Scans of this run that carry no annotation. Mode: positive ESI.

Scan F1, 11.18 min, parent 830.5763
121.091 10
150.936 11
166.098 11
175.135 10
181.085 15
200.125 13
204.135 12
214.158 9
218.923 11
229.139 13
256.161 10
273.198 13
344.221 9
345.211 11
350.732 12
353.339 10
363.193 11
367.242 10
368.779 11
377.248 10
392.905 12
410.901 13
430.870 11
438.271 12
487.312 9
494.231 10
544.353 10
591.208 11
647.466 10
649.399 12
749.464 21
768.406 9
770.545 14
824.275 10
828.562 42
830.571 100

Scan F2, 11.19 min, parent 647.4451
90.985 7
149.059 7
190.128 10
193.053 13
211.064 18
229.078 13
234.094 6
236.136 7
240.138 7
245.127 6
268.125 6
270.144 7
276.167 7
279.213 7
286.148 15
304.152 19
322.166 12
341.196 7
368.981 6
378.223 10
434.292 9
444.283 6
445.252 6
462.289 8
475.299 8
475.392 6
478.200 7
496.543 8
535.323 9
536.357 17
587.417 11
588.363 6
644.503 6
644.535 8
645.488 9
647.445 100

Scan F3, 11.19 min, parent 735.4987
135.011 10
162.999 12
171.864 9
184.922 11
236.121 9
239.095 45
240.097 20
258.110 9
279.087 15
294.207 9
304.969 11
321.189 9
323.144 9
337.180 12
365.199 10
369.234 13
392.928 11
433.282 10
477.327 11
510.276 9
567.357 9
568.376 10
571.099 12
580.027 9
591.438 13
670.961 12
673.443 12
673.478 9
675.485 10
676.450 9
699.470 9
731.520 26
732.523 15
733.482 57
733.985 18
735.494 100

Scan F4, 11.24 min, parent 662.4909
89.069 9
90.985 9
182.091 11
189.214 7
242.278 9
272.140 8
296.242 9
299.116 15
306.208 8
309.190 8
310.036 8
337.170 7
349.194 7
356.944 8
358.745 8
420.315 11
421.305 8
421.385 8
438.253 8
449.311 8
475.369 8
477.338 8
491.386 9
495.257 7
517.945 10
550.366 22
551.328 12
579.359 8
586.597 7
591.639 7
594.175 8
605.402 10
624.001 7
640.501 7
659.500 9
662.490 100

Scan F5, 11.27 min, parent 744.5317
99.085 9
117.093 10
162.071 10
175.037 10
207.147 9
215.150 10
232.009 9
233.917 10
235.742 10
257.785 9
262.140 9
288.945 9
291.197 9
305.208 9
308.150 16
317.136 12
341.239 9
343.202 9
385.737 9
406.915 11
477.326 11
481.277 10
487.836 11
516.313 10
533.000 9
533.315 10
577.810 9
627.039 10
632.407 15
633.429 13
701.432 11
705.284 10
741.515 11
741.995 9
742.499 16
744.531 100

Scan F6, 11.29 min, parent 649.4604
80.957 4
124.099 4
176.073 4
196.073 4
201.135 4
211.062 6
212.033 5
213.075 17
232.979 4
234.739 5
277.157 4
286.141 10
305.062 4
326.759 4
378.223 4
379.226 4
423.202 6
425.115 4
425.204 5
444.974 4
475.300 4
482.278 6
501.401 4
503.320 4
535.319 9
537.338 21
538.332 8
545.576 4
587.421 5
588.530 4
589.548 4
590.451 4
621.876 4
646.412 7
647.443 35
649.461 100

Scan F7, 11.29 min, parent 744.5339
78.114 11
100.995 12
103.047 10
153.058 10
158.135 9
181.955 12
203.138 9
226.956 9
229.140 13
230.148 14
251.177 9
272.974 9
287.181 9
290.126 12
298.024 10
308.139 10
338.187 10
342.191 10
354.912 11
382.784 12
407.260 9
409.776 10
426.432 10
443.286 11
474.997 9
493.566 10
603.531 14
630.394 12
631.392 15
632.405 9
686.444 10
699.158 9
709.461 9
719.770 9
742.512 14
744.534 100

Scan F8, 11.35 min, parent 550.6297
107.020 13
107.094 14
107.982 15
123.086 11
170.163 14
181.088 12
184.899 13
218.927 12
220.961 14
224.033 10
258.950 13
262.213 12
263.935 12
264.274 13
278.226 11
279.129 15
298.350 13
299.351 10
315.160 11
320.226 14
344.820 14
360.404 12
379.090 15
383.223 12
385.179 14
395.262 12
397.154 14
435.290 12
455.497 13
474.338 11
516.332 12
544.406 14
547.383 11
547.419 12
548.448 11
550.628 100

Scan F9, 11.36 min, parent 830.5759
87.054 5
120.940 6
175.033 5
196.868 4
217.018 4
259.147 6
260.830 4
275.262 5
289.204 5
311.243 4
315.190 4
335.165 4
340.885 6
341.215 4
350.165 4
377.275 4
390.238 4
407.246 4
415.042 4
430.293 6
467.254 4
471.371 4
499.250 4
514.254 4
528.890 5
546.419 6
554.731 4
565.244 5
607.055 5
616.312 5
652.620 4
718.004 4
770.558 15
771.551 4
828.560 13
830.576 100

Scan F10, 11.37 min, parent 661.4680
115.121 13
132.107 14
135.006 21
148.945 16
157.083 17
157.133 17
189.130 14
193.010 15
208.142 31
216.931 12
221.117 15
235.072 12
252.901 13
259.183 14
261.810 14
263.043 13
268.813 14
301.142 16
304.186 14
314.041 16
346.275 14
352.103 13
381.414 13
402.132 16
419.203 14
429.287 14
454.147 13
477.321 33
489.337 16
489.373 14
549.349 23
567.321 14
602.444 13
658.366 13
658.504 16
661.465 100

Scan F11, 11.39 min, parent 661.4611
79.937 15
133.096 11
135.007 9
162.999 12
176.063 10
185.899 12
219.920 10
226.956 11
245.037 11
272.984 9
278.188 10
285.818 14
291.227 11
297.195 13
301.141 10
306.233 10
316.160 11
324.188 9
377.196 10
415.040 12
421.357 14
459.153 10
459.285 10
477.317 11
477.404 10
495.267 14
507.342 13
508.323 10
525.182 10
539.344 11
549.330 10
569.375 9
590.461 9
644.422 9
658.498 9
661.459 100

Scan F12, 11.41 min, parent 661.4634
122.055 13
129.063 13
153.090 15
162.062 16
165.128 13
203.181 12
208.132 20
213.013 14
216.928 15
218.919 18
221.013 12
226.083 15
242.969 15
290.960 12
305.236 14
312.039 12
313.195 13
376.985 15
383.139 13
395.213 17
402.326 12
411.307 18
420.195 12
427.279 12
443.090 12
477.321 20
478.318 21
496.331 18
519.251 12
526.286 14
549.331 29
551.340 19
591.366 14
617.886 12
658.499 13
661.455 100

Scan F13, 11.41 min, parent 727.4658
65.015 16
87.052 17
101.081 25
117.093 18
157.130 19
186.124 17
200.125 19
203.147 16
206.898 15
216.923 29
222.165 18
226.948 26
250.145 19
251.139 18
261.186 19
263.233 16
264.182 19
293.172 16
294.136 24
330.125 16
332.999 17
427.389 17
432.298 16
470.951 18
481.104 15
525.766 15
537.472 17
564.420 16
601.609 15
609.019 18
666.536 20
685.431 100
686.432 48
687.442 28
698.965 16
727.464 52

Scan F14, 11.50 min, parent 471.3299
104.975 19
123.052 21
140.967 17
175.043 14
182.901 10
184.896 20
190.094 16
191.041 17
227.908 18
242.852 10
263.141 15
277.023 21
287.028 11
309.832 10
329.188 18
332.148 17
335.125 10
343.091 12
343.135 17
343.227 14
344.218 12
353.197 12
357.135 14
360.327 15
364.202 15
371.157 11
399.311 13
401.770 15
415.816 16
425.314 14
436.488 12
451.251 12
468.997 10
469.298 15
469.380 31
471.330 100

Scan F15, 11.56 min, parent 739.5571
87.053 12
117.103 15
177.125 13
188.148 10
199.182 10
200.114 11
216.975 11
237.974 10
250.181 11
251.089 24
262.144 26
263.143 10
272.137 12
274.970 10
279.132 10
290.133 17
297.278 12
308.146 100
308.176 17
309.152 11
326.151 19
353.859 10
356.710 12
569.315 11
572.393 15
575.424 24
576.438 13
627.450 11
630.471 10
682.500 11
683.493 11
735.439 10
736.448 21
737.031 11
737.485 11
739.556 31

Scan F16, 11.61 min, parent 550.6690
90.994 14
134.032 11
161.033 11
176.083 10
181.096 11
184.903 12
185.921 12
201.077 14
208.958 10
210.896 12
216.941 12
219.092 10
226.970 13
238.997 10
245.155 10
249.159 11
250.189 12
267.144 12
297.354 13
301.161 10
313.124 12
314.170 17
316.210 10
318.164 12
364.266 11
383.125 10
385.194 13
417.265 10
417.367 10
453.080 10
466.996 15
470.827 13
481.299 21
509.026 12
547.389 13
550.668 100

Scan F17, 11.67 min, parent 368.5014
71.977 23
121.134 36
159.146 20
171.029 32
181.123 32
203.114 28
213.157 25
224.013 31
239.947 29
249.305 21
250.305 16
255.115 24
268.316 24
270.868 20
276.823 37
278.207 15
298.256 32
303.203 25
324.395 100
325.398 47
349.390 28
354.082 31
366.390 18

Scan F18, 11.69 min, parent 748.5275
117.094 11
154.104 11
163.004 10
184.106 11
200.872 14
212.070 12
219.116 11
270.986 12
285.193 11
304.149 11
320.148 17
335.993 12
370.229 10
380.992 11
395.235 11
396.279 11
401.416 10
407.059 11
411.104 12
419.937 12
440.956 11
454.335 11
474.433 11
481.878 11
510.264 11
564.985 12
576.382 13
579.340 11
636.386 11
666.527 25
667.533 10
688.509 47
689.514 34
709.378 13
744.537 10
748.525 100

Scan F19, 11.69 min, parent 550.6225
135.012 11
148.983 12
175.118 10
178.988 12
205.060 10
211.099 11
217.096 11
218.930 12
221.009 12
224.158 12
226.949 11
229.141 15
235.217 15
262.861 11
271.124 12
290.945 13
315.044 11
316.184 10
317.926 10
325.201 11
327.222 12
341.202 10
357.150 11
369.208 12
396.845 13
415.099 10
439.926 10
448.464 10
457.101 12
483.011 12
492.161 10
507.421 10
514.539 11
547.294 10
547.429 11
550.623 100

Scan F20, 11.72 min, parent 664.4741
112.124 25
117.094 22
124.089 18
158.963 16
163.916 19
190.904 32
193.083 17
203.063 17
225.080 41
242.918 17
261.164 16
279.161 17
298.067 16
310.294 19
320.090 19
350.237 19
357.138 20
373.067 19
414.066 19
418.239 17
468.303 19
489.302 26
491.329 19
495.254 32
549.685 19
550.341 34
551.341 32
593.625 16
601.444 27
603.448 20
604.457 17
660.498 20
661.459 56
661.592 17
662.467 100
664.480 81

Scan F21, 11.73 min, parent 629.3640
94.074 16
123.083 12
135.009 11
136.009 11
162.998 13
180.121 12
182.194 14
191.031 18
206.885 12
216.920 12
230.984 16
235.053 11
243.279 12
266.848 11
269.850 12
297.977 11
305.035 13
320.007 12
326.807 12
329.150 13
357.227 11
360.013 14
376.988 13
377.158 11
379.734 13
401.202 11
436.108 12
487.323 11
518.303 13
534.911 13
559.372 11
560.527 11
561.311 12
568.208 13
626.312 11
629.363 100

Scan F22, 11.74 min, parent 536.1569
82.957 22
137.038 18
147.068 27
153.096 20
165.080 17
167.055 18
175.034 18
193.085 16
210.134 18
211.158 16
214.135 16
225.033 17
230.930 19
249.143 17
256.275 19
281.045 29
281.285 18
282.024 18
282.047 24
282.285 23
282.321 20
291.187 17
299.057 100
299.299 27
300.066 23
336.802 25
337.800 16
353.136 20
361.024 17
362.972 20
363.984 17
374.457 16
416.024 19
426.785 18
475.369 16
499.377 16

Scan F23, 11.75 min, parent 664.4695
108.088 28
115.081 27
158.965 40
160.966 20
187.048 24
189.960 24
215.781 23
216.892 23
216.926 45
233.171 24
242.295 23
273.181 25
291.069 23
309.093 20
315.391 23
369.008 37
385.231 23
391.793 23
441.129 21
448.937 25
488.315 22
494.940 21
495.878 24
528.906 23
531.336 21
561.184 26
608.379 20
609.944 23
627.397 24
629.096 26
661.163 22
661.454 85
661.504 42
661.515 30
662.468 96
664.464 100

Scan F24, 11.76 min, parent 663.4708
90.981 13
111.122 20
120.972 15
151.167 12
160.103 13
162.051 12
176.077 13
189.055 14
215.173 14
225.074 16
232.938 14
233.196 14
257.152 16
274.209 12
284.813 16
292.187 17
308.948 13
309.276 14
326.927 13
357.037 12
394.949 12
398.374 12
419.174 14
439.258 12
460.272 13
471.151 13
475.263 16
484.219 14
549.329 23
549.368 13
551.353 24
610.540 15
641.001 14
660.568 14
661.451 34
663.472 100

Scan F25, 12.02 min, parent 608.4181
87.049 6
107.983 7
135.003 5
139.080 8
164.102 8
187.098 6
195.105 5
279.136 6
311.315 8
315.192 5
339.145 6
357.189 5
379.175 7
387.242 6
389.263 6
416.665 7
417.245 6
420.145 6
422.234 8
433.211 7
445.280 5
453.243 6
457.374 5
475.282 6
487.327 7
539.491 9
542.552 8
547.908 6
554.456 5
569.540 6
588.375 6
591.369 7
604.414 7
606.382 5
606.474 6
608.416 100

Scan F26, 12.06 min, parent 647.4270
163.076 7
175.035 7
177.121 9
185.082 9
203.130 6
243.066 6
258.162 10
282.285 6
321.172 7
337.238 11
346.952 7
397.311 11
402.725 7
404.779 11
434.898 7
450.768 7
453.152 8
455.160 7
460.903 7
481.044 6
511.130 8
514.727 7
521.596 6
532.117 6
563.520 7
583.052 8
608.420 100
608.519 9
609.425 36
609.534 7
610.420 9
628.506 7
643.571 7
644.472 8
645.433 12
647.429 24

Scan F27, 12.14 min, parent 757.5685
87.057 9
107.977 12
200.127 10
203.127 11
213.146 12
216.923 12
218.919 11
222.116 12
265.320 15
284.952 11
285.006 11
296.968 10
317.066 10
341.008 10
352.888 10
371.098 11
388.244 11
391.246 11
418.729 10
431.234 10
466.372 10
484.186 10
515.303 10
515.361 13
518.068 12
533.322 9
544.986 10
573.361 10
645.451 15
654.991 12
698.543 10
746.721 10
755.452 14
755.545 12
756.066 11
757.564 100

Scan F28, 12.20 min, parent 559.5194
90.986 16
99.054 20
117.068 14
148.987 16
157.129 16
176.074 14
177.115 20
184.905 18
193.777 13
196.863 14
216.930 14
218.923 28
225.034 15
226.980 13
243.105 14
252.994 17
258.935 14
300.179 13
300.972 14
301.935 20
304.933 15
327.183 14
343.181 15
369.454 15
382.913 18
427.167 14
430.935 15
437.197 14
440.453 20
442.876 14
541.508 13
556.754 15
557.237 14
557.472 14
557.542 17
559.518 100

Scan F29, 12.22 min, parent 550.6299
90.984 12
106.884 11
148.987 12
156.954 10
158.972 13
162.077 10
167.150 13
184.985 11
203.948 12
208.897 10
216.927 18
226.956 15
242.868 11
247.966 14
268.299 11
289.049 10
294.689 10
296.169 15
313.177 10
336.805 10
341.232 15
345.226 13
346.035 12
353.115 12
357.142 10
373.196 11
381.209 12
381.240 12
403.309 12
413.286 11
447.875 12
453.034 12
463.092 12
471.259 12
481.311 12
550.627 100

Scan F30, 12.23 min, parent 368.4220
109.081 5
112.126 5
124.092 7
132.988 4
133.091 4
157.127 6
182.964 4
183.184 5
189.006 7
201.129 5
216.122 4
216.932 4
222.101 9
230.141 3
237.114 7
257.153 3
299.143 4
324.324 27
325.325 8
326.328 4
326.353 2
328.212 4
358.320 6
368.421 100

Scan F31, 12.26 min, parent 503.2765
112.900 13
117.101 20
124.087 17
125.137 18
131.082 14
135.007 13
151.013 17
152.156 14
158.963 17
162.048 18
163.006 14
173.038 13
184.888 16
205.043 16
216.937 16
221.254 17
227.126 13
252.873 14
285.095 14
311.163 16
319.124 17
341.186 14
343.142 14
387.279 13
415.115 21
437.236 18
439.208 12
443.329 13
457.274 39
458.298 13
463.181 13
465.074 13
474.280 18
501.286 15
501.340 28
503.277 100

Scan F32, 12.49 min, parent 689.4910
158.971 19
185.095 11
216.931 15
226.956 18
243.943 12
251.041 10
294.943 9
300.803 11
301.055 11
309.215 12
315.189 10
338.823 11
352.867 9
357.146 13
373.234 9
390.983 9
405.169 10
421.238 9
424.283 9
429.283 9
448.086 11
465.247 20
483.312 9
541.590 9
564.249 9
574.428 10
577.366 54
578.367 37
615.397 10
619.526 10
649.417 9
685.430 15
686.435 26
687.429 12
687.536 9
689.493 100

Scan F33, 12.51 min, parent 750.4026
89.071 12
106.974 12
176.138 13
216.922 10
226.954 14
227.962 10
230.983 10
233.042 11
252.962 11
283.119 11
294.854 10
323.158 12
381.175 11
411.003 10
419.241 10
419.278 12
421.964 12
443.281 14
450.011 10
465.204 10
484.361 14
524.184 11
538.429 11
551.025 10
554.039 10
554.151 10
689.500 12
709.374 100
709.458 10
709.513 10
710.379 78
711.371 96
712.387 27
713.372 11
747.486 14
747.692 11

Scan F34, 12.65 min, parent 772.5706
90.985 26
138.074 22
148.989 25
180.086 24
207.136 29
216.925 22
226.951 23
232.891 20
242.301 24
265.078 20
268.106 27
270.972 20
293.986 22
315.140 29
322.209 20
325.142 25
331.072 23
335.215 41
336.213 45
356.146 21
371.007 19
381.219 25
391.284 29
395.924 19
396.981 23
421.231 19
433.216 29
470.904 29
482.986 21
508.845 27
590.994 22
625.281 22
676.658 22
770.462 20
770.566 24
772.568 100

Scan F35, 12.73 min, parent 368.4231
56.076 5
66.916 5
107.973 3
110.107 5
133.109 5
136.010 3
142.163 5
148.990 5
176.067 6
183.182 4
185.037 4
189.121 4
202.012 4
227.032 5
232.966 4
235.064 4
243.009 5
257.823 5
267.266 3
298.212 4
324.325 38
325.325 13
325.406 5
327.097 5
345.271 3
349.334 6
365.973 5
366.403 4
368.421 100

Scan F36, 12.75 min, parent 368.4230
70.912 5
96.085 5
109.073 6
109.104 5
162.054 5
162.915 4
163.001 7
165.089 4
176.074 5
184.171 6
184.195 5
184.890 4
213.010 3
217.167 7
225.118 5
233.079 5
234.051 5
254.067 5
269.158 6
276.320 7
279.269 5
279.934 4
315.842 4
321.277 4
323.934 4
324.206 8
324.326 25
325.331 15
329.232 7
338.198 4
368.422 100

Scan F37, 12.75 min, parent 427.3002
80.958 11
112.934 16
119.106 7
142.939 15
158.968 15
160.041 12
174.023 14
189.025 21
196.047 7
221.142 14
223.974 13
233.082 8
237.114 16
244.850 7
265.032 11
279.163 11
291.091 9
299.167 15
303.155 12
311.287 9
325.144 10
331.172 12
357.192 10
357.237 11
359.131 9
359.375 10
361.148 10
371.167 15
381.292 8
398.185 8
424.447 9
424.475 9
425.295 9
425.362 8
425.438 8
427.301 100

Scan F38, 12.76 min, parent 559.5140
107.973 24
139.033 16
148.986 22
162.056 26
194.195 20
216.926 33
216.991 21
225.118 22
226.952 53
242.290 23
244.847 16
285.039 18
287.051 23
292.936 19
298.017 21
310.124 16
315.093 21
316.100 19
320.957 17
330.846 27
337.149 19
353.150 17
354.893 20
355.069 18
367.016 19
369.251 18
389.220 18
424.971 17
446.027 18
471.684 23
513.391 17
514.319 16
542.992 19
544.011 17
557.497 19
559.517 100

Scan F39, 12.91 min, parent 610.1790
89.092 18
147.075 13
149.049 27
149.076 13
156.975 14
200.858 14
209.028 15
221.084 34
222.101 14
223.095 16
228.027 15
239.096 39
265.861 14
267.000 26
271.062 16
281.060 23
283.283 20
285.008 27
299.060 33
343.243 14
354.879 16
355.068 100
355.110 15
356.073 44
357.065 14
363.134 15
368.980 15
372.156 14
400.943 15
400.977 37
401.979 23
417.039 15
470.329 16
477.066 15
507.427 16
541.516 16

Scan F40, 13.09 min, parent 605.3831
87.052 13
90.066 12
127.158 13
143.033 9
155.151 14
205.036 14
210.122 13
220.060 8
262.970 9
338.964 9
352.656 9
366.302 11
369.215 9
370.216 8
376.080 15
400.794 9
402.910 11
424.773 12
494.770 8
519.302 13
537.331 12
537.394 100
537.468 11
537.525 11
537.976 8
538.189 8
538.397 69
538.453 13
539.403 25
540.400 9
543.468 9
562.403 8
591.367 8
602.001 11
602.514 8
603.410 85

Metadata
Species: Mus musculus
MS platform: maXis
Preparation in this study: Frozen duodenum extracted with methanol-water (7:3); reverse-phase C18 LC-MS on a Bruker maXis impact HD, electrospray positive mode.
This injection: method: C18 reverse phase, ESI positive, maXis impact HD; material: duodenum tissue; extract: methanol-water (7:3); genotype: germ free
Project: GF vs. SPF Mouse Duodenum
MassIVE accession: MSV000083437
